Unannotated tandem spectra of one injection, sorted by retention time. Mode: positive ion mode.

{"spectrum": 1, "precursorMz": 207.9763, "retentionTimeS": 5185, "Mz": [103.9941, 129.1249, 135.1176, 166.0867, 190.1225, 190.1590, 207.9764], "relInt": [1, 1, 1, 3, 1, 3, 100]}

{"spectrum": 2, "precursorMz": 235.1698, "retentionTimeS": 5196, "Mz": [118.1175, 177.2044, 189.2390, 192.9992, 194.0091, 217.1228], "relInt": [100, 7, 7, 16, 4, 22]}

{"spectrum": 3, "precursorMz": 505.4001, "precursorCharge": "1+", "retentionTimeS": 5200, "Mz": [249.8056, 384.3688, 387.3243, 417.3681, 420.4091, 421.1944, 445.3906, 446.3257, 447.3189, 463.5045, 487.5014, 488.5437, 489.2377, 496.7791], "relInt": [8, 8, 9, 7, 6, 6, 24, 7, 30, 9, 100, 26, 9, 17]}

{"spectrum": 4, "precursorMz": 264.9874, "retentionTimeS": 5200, "Mz": [221.9930, 222.9771, 223.9784, 224.9790, 264.9872], "relInt": [9, 100, 72, 29, 74]}

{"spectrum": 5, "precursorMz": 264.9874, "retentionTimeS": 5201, "Mz": [132.1455, 133.0882, 134.1242, 137.0349, 149.0717, 154.0751, 181.0025, 205.1282, 207.0258, 208.1851, 219.1379, 223.1613, 246.2675, 247.2445], "relInt": [97, 100, 19, 15, 13, 13, 16, 22, 12, 16, 13, 22, 27, 99]}

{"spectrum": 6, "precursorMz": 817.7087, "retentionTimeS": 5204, "Mz": [184.0150, 185.0168, 186.0805, 686.6119, 775.6795, 799.7422, 800.4726], "relInt": [100, 29, 10, 4, 4, 34, 5]}

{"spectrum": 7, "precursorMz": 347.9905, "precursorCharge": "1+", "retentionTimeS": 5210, "Mz": [199.8649, 222.7488, 226.2640, 247.0588, 255.8197, 271.0644, 288.9835, 302.9921], "relInt": [41, 37, 38, 38, 46, 45, 100, 36]}

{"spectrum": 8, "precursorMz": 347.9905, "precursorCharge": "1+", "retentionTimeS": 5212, "Mz": [148.9876, 195.1630, 238.2206, 247.1688, 275.3369, 277.2788, 289.1689, 290.2303, 291.0991, 295.3424, 303.3438, 307.3746, 331.2419, 332.2589], "relInt": [21, 12, 10, 18, 12, 14, 18, 14, 30, 12, 12, 15, 100, 23]}

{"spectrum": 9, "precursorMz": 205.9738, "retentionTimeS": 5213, "Mz": [148.1131, 205.9742], "relInt": [2, 100]}

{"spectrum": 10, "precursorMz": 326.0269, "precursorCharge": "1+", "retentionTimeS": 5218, "Mz": [183.1507, 199.0725, 203.1361, 207.1092, 237.2048, 251.1418, 264.9180, 265.9888, 266.9639, 269.2706, 284.0656, 307.3046, 308.2641, 309.1215], "relInt": [6, 6, 7, 4, 5, 5, 10, 100, 57, 9, 6, 12, 43, 9]}

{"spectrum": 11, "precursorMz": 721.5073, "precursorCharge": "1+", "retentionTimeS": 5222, "Mz": [184.0367, 295.2711, 559.7545, 595.4760, 597.7285, 636.3443, 645.6823, 647.5984, 661.5255, 663.7162, 680.2075, 703.5695, 704.4716, 705.6025], "relInt": [47, 9, 10, 9, 17, 8, 15, 8, 34, 13, 12, 100, 15, 18]}

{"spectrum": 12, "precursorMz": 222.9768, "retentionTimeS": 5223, "Mz": [124.1550, 127.1402, 134.9829, 139.1235, 162.1110, 163.0907, 164.1356, 177.0848, 180.9120, 181.9711, 187.2181, 205.1383, 206.2367, 207.0960], "relInt": [6, 7, 7, 10, 7, 15, 4, 26, 21, 27, 14, 100, 4, 7]}

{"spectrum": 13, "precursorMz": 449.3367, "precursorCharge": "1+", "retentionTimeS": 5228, "Mz": [85.0587, 99.0939, 141.0733, 142.0447, 289.0693, 290.0540, 291.2501, 308.2201, 309.3241, 389.4422, 391.3068, 413.5099, 431.4390, 433.2556], "relInt": [17, 18, 35, 33, 8, 21, 53, 9, 16, 12, 31, 9, 100, 14]}

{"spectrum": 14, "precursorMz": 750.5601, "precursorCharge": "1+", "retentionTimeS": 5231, "Mz": [184.0521, 185.0615, 185.9551, 364.2754, 387.3715, 390.4223, 507.7417, 626.6810, 665.3969, 673.6488, 692.6243, 706.5419, 714.9914, 732.8467], "relInt": [59, 25, 21, 26, 19, 31, 13, 93, 14, 14, 17, 14, 12, 100]}

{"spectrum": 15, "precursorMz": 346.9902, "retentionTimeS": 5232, "Mz": [118.0869, 151.0720, 190.2088, 202.2138, 230.2511, 231.2757, 248.2064, 263.1190, 265.2183, 284.0374, 287.1783, 303.9806, 319.2992, 329.3313], "relInt": [16, 19, 30, 34, 17, 16, 31, 15, 28, 24, 30, 40, 21, 100]}

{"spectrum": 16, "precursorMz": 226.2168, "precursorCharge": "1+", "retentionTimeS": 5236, "Mz": [100.1054, 124.8393, 166.0726, 167.1342, 169.1371, 180.0977, 181.0395, 181.9690, 184.0501, 184.9815, 186.0578, 193.2113, 208.2155, 209.2512], "relInt": [22, 13, 89, 44, 11, 10, 23, 13, 12, 20, 8, 8, 100, 11]}

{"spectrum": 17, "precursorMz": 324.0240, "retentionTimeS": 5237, "Mz": [222.9770, 264.0032, 264.9873], "relInt": [20, 44, 100]}

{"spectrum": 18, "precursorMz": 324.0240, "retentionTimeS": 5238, "Mz": [178.9539, 180.0068, 193.8372, 239.2622, 263.1981, 264.0313, 264.9866, 266.1382, 278.2530, 282.2383, 288.2157, 305.3022, 306.2718, 307.2818], "relInt": [9, 8, 6, 7, 12, 59, 37, 23, 12, 5, 6, 44, 100, 17]}

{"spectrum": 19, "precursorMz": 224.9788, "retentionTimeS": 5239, "Mz": [105.0337, 108.9038, 138.0005, 162.0005, 164.9227, 166.9574, 166.9790, 179.0271, 183.1129, 184.9681, 196.9666, 207.1494, 207.9743, 224.9790], "relInt": [1, 1, 4, 2, 1, 13, 1, 3, 2, 1, 3, 1, 1, 100]}

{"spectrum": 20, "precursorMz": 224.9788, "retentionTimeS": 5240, "Mz": [124.1679, 133.0214, 137.0410, 163.1716, 164.1111, 165.0193, 167.1497, 179.0138, 179.9969, 183.9983, 189.1604, 205.8699, 207.1383, 207.8037], "relInt": [3, 6, 4, 13, 9, 27, 4, 100, 5, 26, 17, 11, 87, 12]}

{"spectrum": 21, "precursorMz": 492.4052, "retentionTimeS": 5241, "Mz": [325.3440, 393.0472, 404.3156, 407.1350, 418.4233, 431.4853, 432.3645, 433.3566, 434.4490, 447.4707, 474.4516, 475.4147, 476.3270, 483.6638], "relInt": [11, 13, 10, 13, 15, 11, 20, 14, 23, 86, 100, 48, 13, 10]}

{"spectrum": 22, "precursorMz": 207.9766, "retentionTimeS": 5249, "Mz": [114.8425, 119.0839, 134.0949, 148.0784, 149.9581, 166.0865, 171.1230, 190.1211, 190.1592, 207.9762], "relInt": [1, 1, 1, 1, 1, 3, 1, 1, 2, 100]}

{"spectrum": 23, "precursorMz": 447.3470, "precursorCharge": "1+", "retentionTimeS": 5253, "Mz": [85.0543, 99.0216, 141.0165, 148.9357, 289.0938, 307.1609, 429.3022, 431.1285], "relInt": [21, 17, 75, 6, 100, 32, 4, 4]}

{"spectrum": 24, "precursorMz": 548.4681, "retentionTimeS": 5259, "Mz": [305.1481, 463.9954, 472.3405, 475.4795, 488.3679, 489.3161, 490.3188, 491.2564, 505.3693, 513.5354, 530.4863, 531.3763, 539.7049, 540.6469], "relInt": [8, 8, 10, 100, 23, 28, 20, 8, 11, 12, 52, 54, 28, 16]}

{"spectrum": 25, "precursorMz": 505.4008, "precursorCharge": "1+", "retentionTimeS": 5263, "Mz": [267.1610, 277.2900, 283.1073, 319.3832, 367.1229, 417.3737, 418.4316, 445.4433, 447.3011, 463.0652, 487.5196, 488.4238, 496.7134, 497.6659], "relInt": [9, 9, 9, 12, 10, 18, 8, 25, 20, 24, 100, 29, 54, 21]}

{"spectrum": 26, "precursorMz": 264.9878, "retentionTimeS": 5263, "Mz": [221.9928, 222.9769, 223.9781, 224.9789, 247.9723, 264.9869], "relInt": [8, 100, 72, 28, 4, 74]}

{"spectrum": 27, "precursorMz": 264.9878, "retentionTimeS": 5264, "Mz": [123.1428, 132.0609, 133.0749, 134.1127, 175.0273, 181.0900, 187.1818, 191.0807, 205.1294, 207.0078, 223.2462, 229.1862, 247.2359, 248.0334], "relInt": [7, 78, 86, 25, 9, 15, 9, 12, 18, 8, 10, 15, 100, 11]}

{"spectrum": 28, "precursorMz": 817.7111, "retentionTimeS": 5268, "Mz": [184.0367, 184.9380, 186.0711, 475.4534, 575.6878, 634.8191, 635.7888, 668.0168, 686.5411, 717.3919, 757.7141, 758.8454, 799.8495, 800.8500], "relInt": [100, 35, 6, 4, 4, 3, 5, 4, 5, 3, 7, 7, 44, 6]}

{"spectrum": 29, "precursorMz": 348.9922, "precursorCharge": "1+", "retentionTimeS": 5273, "Mz": [93.0987, 123.1173, 135.1463, 192.2237, 207.9703, 268.0042, 288.9825, 307.1942, 325.3010], "relInt": [25, 28, 27, 35, 27, 31, 100, 30, 29]}

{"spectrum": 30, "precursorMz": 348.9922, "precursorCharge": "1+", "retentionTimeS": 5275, "Mz": [211.1791, 233.2558, 237.0639, 251.1143, 267.1522, 278.1582, 287.2607, 289.1201, 291.3416, 305.3262, 313.1806, 331.3105, 332.3206, 340.3798], "relInt": [11, 19, 11, 12, 10, 14, 11, 14, 13, 11, 21, 100, 26, 29]}

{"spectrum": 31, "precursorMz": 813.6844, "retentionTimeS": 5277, "Mz": [184.0272, 559.6570, 689.6907, 726.6883, 728.6583, 729.5294, 753.0307, 753.9346, 754.6727, 755.6771, 769.4609, 795.0843, 795.8566, 797.6909], "relInt": [100, 4, 6, 3, 6, 6, 5, 10, 14, 5, 3, 5, 33, 7]}

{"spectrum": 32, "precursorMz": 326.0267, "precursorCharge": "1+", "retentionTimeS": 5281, "Mz": [138.1657, 194.1792, 195.0068, 214.0323, 222.1006, 236.9946, 241.0996, 252.1312, 264.3019, 265.2085, 266.0479, 267.0351, 307.3628, 309.3047], "relInt": [4, 6, 5, 4, 3, 3, 7, 5, 5, 6, 100, 51, 14, 12]}

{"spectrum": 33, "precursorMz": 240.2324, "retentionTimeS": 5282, "Mz": [100.0873, 134.0997, 139.0632, 164.0127, 178.8950, 180.0486, 181.0267, 181.9560, 196.0346, 196.9995, 197.9713, 205.1248, 222.1565, 223.1315], "relInt": [12, 5, 6, 9, 8, 50, 100, 65, 17, 6, 14, 10, 40, 34]}

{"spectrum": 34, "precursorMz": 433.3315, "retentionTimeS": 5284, "Mz": [85.1222, 127.0631, 141.1460, 149.0136, 275.1305, 289.1323, 293.2156, 320.9510, 323.0092, 375.1934, 397.4097, 415.3313, 416.3755, 424.9229], "relInt": [50, 58, 89, 32, 77, 75, 39, 91, 81, 35, 28, 100, 67, 26]}

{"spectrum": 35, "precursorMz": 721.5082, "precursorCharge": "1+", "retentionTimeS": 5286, "Mz": [184.0925, 451.4732, 455.4373, 479.2559, 491.4046, 598.6974, 599.5038, 661.5117, 662.9729, 679.6838, 703.8787, 704.6619, 705.5898, 712.7594], "relInt": [81, 18, 20, 18, 29, 22, 18, 100, 47, 18, 85, 41, 30, 33]}

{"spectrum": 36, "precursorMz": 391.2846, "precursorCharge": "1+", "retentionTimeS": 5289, "Mz": [113.0255, 148.9333, 166.9510, 261.1655, 279.1074, 373.2584], "relInt": [30, 100, 28, 14, 99, 4]}

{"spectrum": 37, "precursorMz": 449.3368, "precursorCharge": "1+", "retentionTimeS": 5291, "Mz": [141.0660, 142.1477, 289.2810, 290.2436, 291.1310, 308.2733, 309.2198, 361.4459, 389.2298, 390.1071, 391.2721, 431.4270, 432.2913, 433.1480], "relInt": [79, 31, 24, 68, 70, 31, 36, 17, 73, 20, 39, 100, 38, 20]}

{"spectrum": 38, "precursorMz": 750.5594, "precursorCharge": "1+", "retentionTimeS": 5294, "Mz": [184.0923, 185.1193, 364.3113, 390.4175, 507.7333, 626.7169, 690.4764, 691.3843, 692.8595, 715.0754, 715.8212, 732.7047, 733.5925, 734.3201], "relInt": [76, 19, 23, 27, 19, 100, 21, 21, 14, 24, 18, 79, 25, 27]}

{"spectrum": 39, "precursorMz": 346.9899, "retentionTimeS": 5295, "Mz": [137.0087, 159.0737, 202.2247, 214.1524, 235.0939, 237.0114, 262.0646, 264.9592, 285.2916, 289.2307, 301.1201, 319.3448, 329.3281, 330.1729], "relInt": [20, 25, 49, 20, 19, 28, 49, 20, 71, 51, 25, 22, 100, 27]}

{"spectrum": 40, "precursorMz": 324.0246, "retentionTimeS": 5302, "Mz": [179.1973, 180.1114, 183.0772, 192.8450, 263.2536, 264.1227, 265.0085, 266.2319, 277.9510, 288.2835, 296.3132, 305.3108, 306.3579, 307.3170], "relInt": [26, 36, 11, 24, 11, 94, 73, 26, 14, 11, 10, 43, 100, 18]}

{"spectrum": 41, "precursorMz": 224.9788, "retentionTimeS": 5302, "Mz": [105.0335, 108.9041, 138.0004, 162.0006, 164.9224, 166.9574, 179.0271, 183.0060, 183.1127, 184.9684, 196.9663, 207.1507, 207.9766, 224.9790], "relInt": [1, 1, 4, 2, 1, 14, 2, 1, 2, 1, 2, 1, 1, 100]}

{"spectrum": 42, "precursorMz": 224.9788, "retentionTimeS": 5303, "Mz": [123.0970, 141.1285, 146.9213, 163.9537, 164.9859, 179.0215, 182.1994, 183.0767, 183.9491, 189.1826, 193.2032, 197.0598, 205.9008, 207.1951], "relInt": [15, 8, 6, 6, 20, 100, 9, 27, 17, 20, 6, 14, 9, 74]}

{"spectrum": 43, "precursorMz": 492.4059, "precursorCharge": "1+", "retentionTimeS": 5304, "Mz": [270.1832, 271.2487, 325.3443, 375.2629, 386.1124, 407.2629, 422.0916, 431.7365, 432.3977, 434.2740, 447.5189, 456.5283, 474.4459, 475.4221], "relInt": [72, 15, 16, 16, 18, 42, 17, 29, 46, 40, 91, 42, 100, 88]}

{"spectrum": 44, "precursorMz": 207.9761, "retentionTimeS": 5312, "Mz": [166.0862, 190.1584, 207.9762], "relInt": [3, 1, 100]}

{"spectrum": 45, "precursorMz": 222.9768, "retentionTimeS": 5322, "Mz": [119.1117, 149.1640, 163.0654, 165.2119, 177.1561, 180.1407, 181.1433, 181.9664, 187.0565, 195.1693, 204.2305, 205.1447, 206.0823, 207.1887], "relInt": [5, 6, 13, 13, 22, 7, 5, 25, 5, 22, 6, 100, 8, 8]}

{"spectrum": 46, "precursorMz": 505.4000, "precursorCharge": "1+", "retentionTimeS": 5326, "Mz": [263.2541, 319.1124, 387.2617, 420.1492, 421.1131, 423.2046, 444.7570, 447.2682, 451.5473, 461.3509, 469.5132, 487.4622, 488.5180, 497.2729], "relInt": [9, 9, 10, 13, 11, 10, 13, 35, 8, 17, 14, 100, 31, 31]}

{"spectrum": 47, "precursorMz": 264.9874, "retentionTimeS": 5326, "Mz": [221.9927, 222.9770, 223.9783, 224.9790, 264.9871], "relInt": [7, 100, 69, 27, 68]}

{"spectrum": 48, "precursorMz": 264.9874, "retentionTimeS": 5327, "Mz": [132.1403, 133.0788, 134.0671, 145.9778, 148.9804, 151.1307, 163.0296, 205.0938, 207.0024, 219.1831, 224.1230, 237.1824, 247.1541, 248.1848], "relInt": [83, 100, 26, 12, 10, 10, 8, 35, 13, 18, 8, 9, 92, 11]}

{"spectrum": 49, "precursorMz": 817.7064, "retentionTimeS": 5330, "Mz": [183.9964, 185.0596, 186.0587, 686.4603, 693.7473, 740.7992, 757.4500, 758.7009, 759.7137, 781.5733, 799.9153, 800.9280], "relInt": [100, 23, 10, 3, 5, 4, 8, 8, 4, 4, 34, 10]}

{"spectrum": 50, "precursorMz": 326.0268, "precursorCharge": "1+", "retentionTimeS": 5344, "Mz": [111.0661, 180.9303, 208.0961, 252.1038, 263.2237, 264.1638, 265.9454, 267.0844, 280.2102, 284.2423, 291.3452, 307.3247, 308.2194, 309.1936], "relInt": [4, 6, 4, 5, 5, 6, 100, 53, 6, 5, 6, 22, 43, 18]}

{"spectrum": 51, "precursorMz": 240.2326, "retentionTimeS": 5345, "Mz": [72.0929, 86.0584, 153.1316, 173.0878, 179.0534, 180.1536, 181.0092, 181.9918, 194.2169, 197.1337, 198.1282, 199.2136, 222.2039, 223.1789], "relInt": [5, 14, 5, 6, 13, 55, 100, 70, 5, 6, 12, 13, 66, 23]}

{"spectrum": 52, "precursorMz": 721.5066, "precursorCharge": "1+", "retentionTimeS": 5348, "Mz": [184.0186, 387.3445, 555.9227, 596.7165, 637.5977, 639.0935, 661.5742, 662.5902, 663.3969, 685.5093, 687.6266, 703.1754, 704.0763, 705.4983], "relInt": [59, 29, 22, 33, 32, 23, 100, 23, 34, 55, 22, 57, 74, 64]}

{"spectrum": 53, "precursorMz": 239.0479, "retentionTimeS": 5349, "Mz": [113.0484, 133.1332, 151.1633, 175.0141, 177.1267, 179.0582, 180.1952, 181.0737, 182.1273, 193.1290, 195.0779, 197.0356, 221.1005, 222.0513], "relInt": [8, 12, 7, 4, 7, 100, 5, 9, 4, 6, 4, 17, 58, 10]}

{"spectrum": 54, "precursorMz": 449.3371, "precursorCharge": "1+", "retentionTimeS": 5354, "Mz": [85.0842, 141.1671, 142.0497, 289.2021, 290.2925, 291.2453, 308.2168, 309.2083, 367.3132, 389.1291, 390.1773, 391.3759, 413.4092, 431.4454], "relInt": [22, 31, 32, 17, 68, 42, 23, 38, 13, 54, 19, 42, 18, 100]}

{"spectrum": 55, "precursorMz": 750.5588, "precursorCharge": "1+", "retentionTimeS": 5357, "Mz": [184.1458, 185.1631, 364.3784, 390.3824, 506.6583, 587.4507, 624.2665, 626.7123, 663.5801, 665.4577, 690.5023, 697.9632, 732.7690, 733.7277], "relInt": [47, 32, 19, 44, 11, 13, 11, 100, 16, 25, 18, 13, 54, 18]}

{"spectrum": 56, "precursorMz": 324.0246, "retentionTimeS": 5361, "Mz": [222.9769, 264.0032, 264.9873], "relInt": [28, 43, 100]}

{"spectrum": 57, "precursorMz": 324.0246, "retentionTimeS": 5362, "Mz": [164.1778, 180.1035, 193.2384, 207.2629, 235.8904, 261.1210, 264.0628, 265.0517, 278.2304, 281.3228, 282.3506, 305.3685, 306.3231, 307.2792], "relInt": [10, 21, 9, 9, 10, 13, 100, 50, 19, 9, 9, 39, 86, 35]}

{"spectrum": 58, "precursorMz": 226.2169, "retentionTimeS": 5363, "Mz": [72.0622, 94.0187, 100.0752, 141.1486, 155.1093, 166.0645, 167.1295, 180.0720, 181.0681, 185.0111, 191.1751, 198.2303, 208.1531, 209.0565], "relInt": [17, 11, 11, 8, 10, 83, 16, 9, 19, 10, 9, 16, 100, 16]}

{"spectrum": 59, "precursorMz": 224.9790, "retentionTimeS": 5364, "Mz": [108.9040, 138.0005, 162.0005, 166.9575, 179.0271, 183.1126, 184.9679, 196.9666, 197.0373, 224.9791], "relInt": [1, 3, 1, 15, 4, 2, 1, 2, 1, 100]}

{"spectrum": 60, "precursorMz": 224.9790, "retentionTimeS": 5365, "Mz": [123.0901, 125.0457, 135.1210, 137.1783, 151.1776, 165.1838, 168.1694, 169.1434, 178.9587, 181.8085, 183.1340, 183.9053, 189.1577, 207.1087], "relInt": [13, 8, 6, 13, 9, 7, 5, 7, 100, 6, 34, 21, 18, 58]}

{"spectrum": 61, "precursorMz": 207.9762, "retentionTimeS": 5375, "Mz": [110.8546, 148.1130, 166.0861, 166.1253, 190.0861, 190.1227, 190.1580, 207.9763], "relInt": [1, 1, 3, 1, 1, 2, 2, 100]}

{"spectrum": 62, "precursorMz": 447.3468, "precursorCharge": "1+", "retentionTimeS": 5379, "Mz": [85.0515, 99.0587, 141.0621, 149.0252, 289.1294, 307.2099, 429.4497, 431.2571], "relInt": [23, 18, 81, 7, 100, 32, 5, 3]}

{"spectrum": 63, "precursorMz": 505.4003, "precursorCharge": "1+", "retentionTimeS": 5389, "Mz": [151.0460, 221.1411, 417.4766, 420.1511, 421.2445, 444.6647, 445.3928, 447.3425, 449.3573, 462.3043, 487.4885, 488.3914, 491.4271, 496.8604], "relInt": [16, 10, 29, 9, 11, 17, 35, 25, 9, 10, 100, 26, 9, 38]}

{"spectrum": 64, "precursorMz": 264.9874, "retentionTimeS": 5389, "Mz": [221.9932, 222.9770, 223.9783, 224.9791, 247.9717, 264.9871], "relInt": [8, 100, 69, 27, 3, 71]}

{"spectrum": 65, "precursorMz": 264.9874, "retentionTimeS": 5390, "Mz": [109.0250, 127.0885, 132.0674, 169.1228, 177.1587, 181.0956, 189.2358, 191.1700, 205.1483, 219.1616, 220.1973, 229.1777, 247.1172, 248.2254], "relInt": [9, 8, 86, 9, 27, 18, 9, 15, 32, 24, 9, 28, 100, 12]}

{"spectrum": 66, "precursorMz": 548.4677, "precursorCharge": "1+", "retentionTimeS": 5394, "Mz": [306.2760, 418.3091, 463.1940, 475.4598, 488.4084, 489.4042, 490.4247, 505.3868, 512.5388, 516.5977, 530.4299, 531.3901, 540.0673, 540.7294], "relInt": [10, 12, 16, 100, 20, 35, 15, 9, 15, 9, 64, 87, 42, 9]}

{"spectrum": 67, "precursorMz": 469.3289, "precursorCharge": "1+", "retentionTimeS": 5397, "Mz": [329.2102, 385.2055, 408.4381, 409.2993, 410.4085, 411.4122, 423.4492, 427.2540, 430.3093, 439.7260, 450.7378, 451.4851, 452.4220, 460.8170], "relInt": [100, 5, 10, 35, 6, 10, 7, 8, 6, 10, 13, 65, 85, 6]}

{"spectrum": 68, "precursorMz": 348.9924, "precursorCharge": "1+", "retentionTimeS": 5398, "Mz": [179.0277, 185.1974, 207.9783, 230.8132, 243.2706, 276.9758, 288.9821, 344.1964], "relInt": [51, 30, 34, 27, 30, 31, 100, 31]}

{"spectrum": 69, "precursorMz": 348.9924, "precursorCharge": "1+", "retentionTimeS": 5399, "Mz": [149.0981, 195.0676, 205.1215, 247.3043, 248.1870, 265.0773, 289.2039, 291.0814, 303.2603, 305.2712, 307.0245, 312.9618, 331.3301, 332.2651], "relInt": [8, 15, 15, 10, 10, 8, 55, 16, 25, 12, 21, 9, 100, 18]}

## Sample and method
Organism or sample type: Homo sapiens
Acquired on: LTQ Orbitrap Velos
Study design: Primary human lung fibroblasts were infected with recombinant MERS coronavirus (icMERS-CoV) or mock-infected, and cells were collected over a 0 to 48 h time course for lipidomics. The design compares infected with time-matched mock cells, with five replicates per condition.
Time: 36 h
Material: primary lung fibroblasts
Method: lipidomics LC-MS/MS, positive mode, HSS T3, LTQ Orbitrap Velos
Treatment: icMERS-CoV infection
Project: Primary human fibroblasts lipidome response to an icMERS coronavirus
